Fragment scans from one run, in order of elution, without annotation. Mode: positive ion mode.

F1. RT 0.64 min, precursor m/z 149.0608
MZ;Abundance
83.897;8
84.047;9
85.049;10
97.988;7
102.058;17
105.034;14
105.963;7
122.019;15
130.014;7
130.048;6
131.070;7
131.996;7
133.011;6
146.060;8
146.085;9
149.060;100

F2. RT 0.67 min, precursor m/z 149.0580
MZ;Abundance
84.961;8
102.057;12
104.016;9
104.055;5
105.027;5
105.042;7
126.012;4
130.047;6
132.011;9
133.031;5
145.010;5
149.062;100

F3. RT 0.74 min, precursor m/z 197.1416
MZ;Abundance
95.060;89
106.996;11
107.084;7
112.088;100
113.087;11
121.028;11
128.076;9
144.055;11
158.011;10
158.993;11
168.114;13
172.974;9
174.966;11
174.985;13
175.109;10
176.976;15
178.132;19
179.141;10
180.949;7
182.119;11
191.060;12
197.141;12

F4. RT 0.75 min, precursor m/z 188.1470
MZ;Abundance
86.097;29
88.951;5
113.965;4
114.089;4
115.094;5
116.996;4
124.970;4
125.961;3
125.987;6
127.121;6
128.107;52
128.953;3
129.110;15
131.117;4
140.995;3
145.086;4
145.106;5
145.133;100
146.962;9
159.003;6
159.964;5
163.940;4
163.963;3
177.039;4
179.131;9
181.951;10
188.149;21

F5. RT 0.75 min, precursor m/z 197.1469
MZ;Abundance
78.998;6
95.062;92
96.063;8
112.088;100
113.093;9
113.885;8
125.002;6
134.943;6
152.956;7
155.983;9
171.966;8
172.960;13
175.020;6
176.065;9
178.133;20
188.975;8
193.986;10
195.013;10
197.146;65

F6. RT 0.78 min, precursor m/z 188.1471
MZ;Abundance
86.097;22
103.103;3
113.108;4
114.090;6
120.081;5
124.029;7
125.102;3
126.957;3
127.115;4
128.107;74
128.953;3
129.052;5
129.111;14
131.120;11
139.035;3
144.006;3
145.134;100
146.139;9
146.960;3
147.138;3
154.031;3
159.946;4
159.965;3
163.940;7
164.099;4
165.040;5
167.975;3
168.012;3
169.838;2
176.037;5
177.040;4
181.950;6
181.981;5
182.954;3
186.052;4
188.150;25

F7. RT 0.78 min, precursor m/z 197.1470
MZ;Abundance
89.061;8
95.060;100
96.087;6
105.035;4
112.086;57
136.929;8
138.949;6
154.059;6
154.977;9
165.106;10
174.969;9
175.972;9
178.049;5
178.136;13
179.104;4
184.008;8
184.121;7
192.983;6

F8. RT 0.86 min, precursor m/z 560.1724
MZ;Abundance
83.087;10
119.973;5
122.095;14
123.061;3
123.095;6
140.109;5
197.094;4
198.077;4
202.014;5
202.049;100
203.048;16
204.050;13
220.058;30
221.069;5
229.072;4
265.174;4
282.957;3
296.958;4
301.166;5
310.064;10
329.944;4
343.953;4
346.075;4
372.087;4
381.111;19
383.098;7
396.104;3
398.060;4
426.522;5
432.125;3
432.499;4
447.024;3
468.772;5
475.003;3
524.926;4
550.791;4

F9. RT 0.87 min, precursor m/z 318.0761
MZ;Abundance
132.968;11
149.059;11
150.064;8
153.945;9
154.033;10
168.992;13
170.025;20
171.968;8
172.039;16
185.952;10
186.019;10
188.018;11
189.089;14
189.829;10
189.971;16
213.068;16
218.007;14
236.025;12
237.027;10
238.018;9
254.035;21
257.089;9
258.121;9
272.045;73
277.035;9
277.062;9
290.055;68
291.071;10
294.025;15
295.063;100
297.065;13
311.035;30
312.031;10
313.072;15
315.061;14
318.079;15

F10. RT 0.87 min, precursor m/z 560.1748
MZ;Abundance
83.075;5
122.077;5
122.095;27
140.105;5
141.987;5
152.965;6
198.218;9
202.052;100
203.051;14
220.065;45
230.996;7
238.067;7
240.051;6
250.930;5
288.046;5
301.161;9
302.164;5
310.064;7
316.010;8
339.059;6
346.070;6
355.010;6
378.167;5
381.112;44
382.093;7
387.118;7
393.866;5
398.091;6
415.091;9
416.105;5
431.869;5
433.097;8
493.078;6
512.066;6
536.764;5
541.104;6

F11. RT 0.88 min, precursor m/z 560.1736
MZ;Abundance
83.084;5
86.099;5
119.972;6
122.094;28
140.083;5
140.099;5
158.013;4
201.922;8
202.050;100
203.054;12
204.046;7
216.133;7
220.065;51
223.881;4
228.089;8
272.967;7
301.148;6
309.102;7
335.218;6
347.066;9
351.006;5
371.969;5
381.000;5
381.056;9
381.111;58
382.118;8
383.012;5
383.104;6
386.005;6
392.904;6
415.050;5
432.522;9
458.374;5
496.089;5
512.064;7
520.935;5

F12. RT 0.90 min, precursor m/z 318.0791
MZ;Abundance
86.095;11
91.052;8
125.960;8
135.934;13
143.015;9
147.089;12
148.970;8
149.062;14
150.068;24
153.956;9
156.081;12
170.045;15
171.957;12
180.013;10
185.014;10
186.050;8
189.087;14
189.967;25
213.917;10
213.978;11
214.963;9
217.033;8
217.154;8
254.033;30
257.027;8
272.048;94
287.940;8
290.062;52
293.023;33
295.062;100
296.070;14
297.067;12
311.006;29
311.038;29
312.032;9
313.029;12

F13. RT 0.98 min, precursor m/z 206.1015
MZ;Abundance
105.036;5
117.059;5
118.066;17
132.079;3
133.086;3
137.921;3
142.066;5
144.080;23
146.059;42
147.064;6
155.071;5
156.017;5
159.096;7
170.061;9
171.960;2
178.966;3
188.026;7
188.071;100
189.007;3
189.074;19
190.231;2
201.002;4

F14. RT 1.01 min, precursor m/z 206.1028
MZ;Abundance
115.049;3
117.058;3
118.063;10
130.061;4
131.077;5
132.081;4
133.084;4
137.991;3
142.061;3
143.075;14
144.042;4
144.084;21
146.059;43
147.030;5
159.089;3
170.059;7
171.964;3
178.043;4
184.971;6
188.072;100
189.076;17
190.079;4
195.002;3
195.994;3
197.014;5

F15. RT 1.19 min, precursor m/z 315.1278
MZ;Abundance
84.049;6
105.035;18
112.994;5
128.107;6
149.060;100
150.065;11
177.131;8
180.931;5
191.977;6
194.769;9
196.030;6
201.071;6
222.936;5
237.063;7
246.071;6
260.078;6
260.972;4
261.078;5
266.915;4
276.105;5
288.207;5
292.948;8
297.109;5

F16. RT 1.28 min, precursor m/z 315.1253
MZ;Abundance
105.032;10
116.932;9
148.122;6
149.061;100
150.064;15
172.137;9
184.033;9
192.008;6
237.092;9
253.254;13
256.128;5
264.903;5
266.905;5
274.069;7
279.990;12
286.090;8
294.932;9
297.105;9
313.139;6

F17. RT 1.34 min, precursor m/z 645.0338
MZ;Abundance
181.958;44
275.893;39
276.102;73
297.930;51
303.093;73
314.998;46
320.849;41
427.177;81
434.894;44
453.909;44
473.799;100
517.956;66
529.461;49
539.906;59
568.044;54
613.471;63
622.053;49
638.177;54

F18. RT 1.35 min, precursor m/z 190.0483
MZ;Abundance
84.959;9
97.102;8
116.050;12
116.976;8
121.965;6
130.064;7
139.980;7
144.045;8
144.982;8
149.951;7
155.960;6
159.039;11
162.034;9
162.059;25
168.977;7
172.035;9
180.999;14
186.968;6
190.050;100

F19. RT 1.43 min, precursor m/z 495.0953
MZ;Abundance
147.011;3
147.998;3
164.999;3
165.023;10
178.999;4
183.035;9
201.043;17
226.985;3
227.020;9
245.030;41
246.039;3
250.973;4
263.045;9
264.014;3
265.051;3
284.012;4
284.937;3
289.076;3
304.884;3
305.980;3
333.062;3
342.050;3
342.994;3
343.046;10
360.976;4
361.056;100
361.937;3
362.066;24
363.086;5
366.983;3
367.156;3
378.023;3
384.062;3
412.950;4
432.903;3
442.134;5

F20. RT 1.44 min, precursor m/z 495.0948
MZ;Abundance
105.070;2
107.047;3
147.011;5
148.010;4
151.008;4
160.989;3
165.020;7
191.004;4
201.002;3
201.041;5
209.015;7
210.018;3
213.006;2
227.021;7
228.013;3
245.005;3
245.034;42
259.046;6
269.055;3
281.037;3
296.986;4
311.056;3
321.963;3
343.018;3
343.050;3
345.017;4
347.981;3
357.037;3
360.954;3
361.060;100
362.064;13
377.080;3
385.074;2
404.994;3
436.111;3
445.081;3

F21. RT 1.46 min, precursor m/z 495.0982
MZ;Abundance
83.023;3
107.051;2
139.049;2
160.990;2
161.997;2
165.024;4
183.032;7
194.991;2
201.043;5
209.011;9
209.983;4
226.953;5
227.023;8
245.032;26
246.032;4
263.037;5
281.037;5
320.973;2
326.010;2
329.058;3
331.209;2
343.049;7
361.059;100
362.062;17
362.992;3
363.063;4
373.078;2
379.059;3
389.065;3
397.215;2
476.107;3

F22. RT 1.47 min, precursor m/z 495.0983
MZ;Abundance
109.031;3
155.040;2
165.022;12
185.007;4
195.945;3
201.045;12
203.014;3
210.021;3
215.018;3
227.025;7
245.032;27
246.041;3
249.995;4
254.059;2
261.004;3
270.828;2
281.033;2
298.904;2
299.056;4
299.321;3
304.953;3
321.216;4
332.218;2
336.997;2
343.049;10
343.088;3
344.056;4
346.758;3
361.019;9
361.059;100
362.001;3
362.063;17
362.935;4
363.064;3
380.072;3
438.066;3

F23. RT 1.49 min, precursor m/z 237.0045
MZ;Abundance
83.090;22
84.958;26
86.089;15
109.083;18
120.980;12
129.102;19
140.034;26
145.105;14
147.001;13
153.057;12
158.972;21
163.072;15
165.024;59
167.002;11
169.013;20
172.035;25
183.034;100
187.027;40
189.039;14
201.045;18
203.012;23
204.948;12
208.933;11
209.007;23
210.020;19
210.090;13
213.929;16
213.985;19
215.025;19
215.154;17
219.053;27
221.038;11
227.022;48

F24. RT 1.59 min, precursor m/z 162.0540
MZ;Abundance
83.049;5
84.959;4
97.027;4
116.053;5
122.942;6
125.001;4
144.045;9
150.970;5
154.993;4
156.071;6
160.029;7
162.055;100

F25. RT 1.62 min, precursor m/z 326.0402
MZ;Abundance
109.105;6
111.083;5
118.921;6
177.108;5
193.036;7
196.149;7
205.125;6
206.989;5
216.005;5
217.989;5
223.092;5
224.124;5
233.037;10
238.037;6
246.040;7
247.236;6
247.930;6
249.109;6
250.116;6
252.002;7
257.950;7
261.991;6
272.228;6
275.124;5
279.073;12
279.996;27
282.016;8
282.967;8
283.030;5
300.036;5
300.953;7
302.029;8
306.929;8
315.699;6
324.140;8
326.038;100

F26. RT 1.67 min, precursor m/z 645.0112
MZ;Abundance
151.012;39
159.008;50
201.011;72
249.066;43
271.923;37
317.096;46
321.082;46
321.907;48
332.951;70
337.977;63
339.201;48
346.022;65
367.201;37
409.096;59
436.963;37
443.850;46
456.542;100
456.801;70
478.506;59
481.946;59
491.492;70
515.907;41
523.829;37
529.585;54
540.866;39
549.434;76
549.888;46
551.413;35
577.989;61
598.852;54
610.130;41
645.011;43

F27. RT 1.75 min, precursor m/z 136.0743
MZ;Abundance
105.036;11
118.924;7
136.077;100

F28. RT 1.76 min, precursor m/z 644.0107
MZ;Abundance
167.034;8
197.124;8
217.961;6
226.069;8
233.068;6
289.935;7
301.001;6
331.973;7
337.027;7
337.193;8
345.005;7
369.106;7
372.245;10
386.947;8
390.934;9
395.799;7
396.242;9
409.037;7
418.930;8
457.728;10
466.814;13
469.854;6
477.118;8
477.806;9
478.338;7
481.170;7
489.138;7
504.976;6
508.241;9
522.860;6
527.542;15
545.645;11
623.031;6
628.822;10
640.997;7
644.017;100

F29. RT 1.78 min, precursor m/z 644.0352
MZ;Abundance
197.061;79
236.029;66
300.969;69
323.018;55
323.994;86
334.932;62
360.970;72
376.983;79
378.840;76
384.801;72
396.845;62
403.028;62
404.425;93
404.460;72
428.861;100
481.029;55
499.445;66
504.574;90
505.962;83
514.221;83
515.183;62
515.924;62
524.172;59
536.926;93
542.947;72
574.395;69
605.968;76
607.349;97
628.926;100
636.845;69

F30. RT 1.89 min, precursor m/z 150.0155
MZ;Abundance
77.026;12
96.047;7
96.083;10
122.025;19
128.012;17
131.999;23
133.076;7
145.010;10
150.014;100

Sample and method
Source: Homo sapiens
MS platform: impact
Clinical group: healthy
Extract: ethanol-water (9:1)
Material: feces
Time: day 12
Method: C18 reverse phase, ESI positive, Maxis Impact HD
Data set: Malawi Legume Study
Keywords: Stool, metabolomics
Accession: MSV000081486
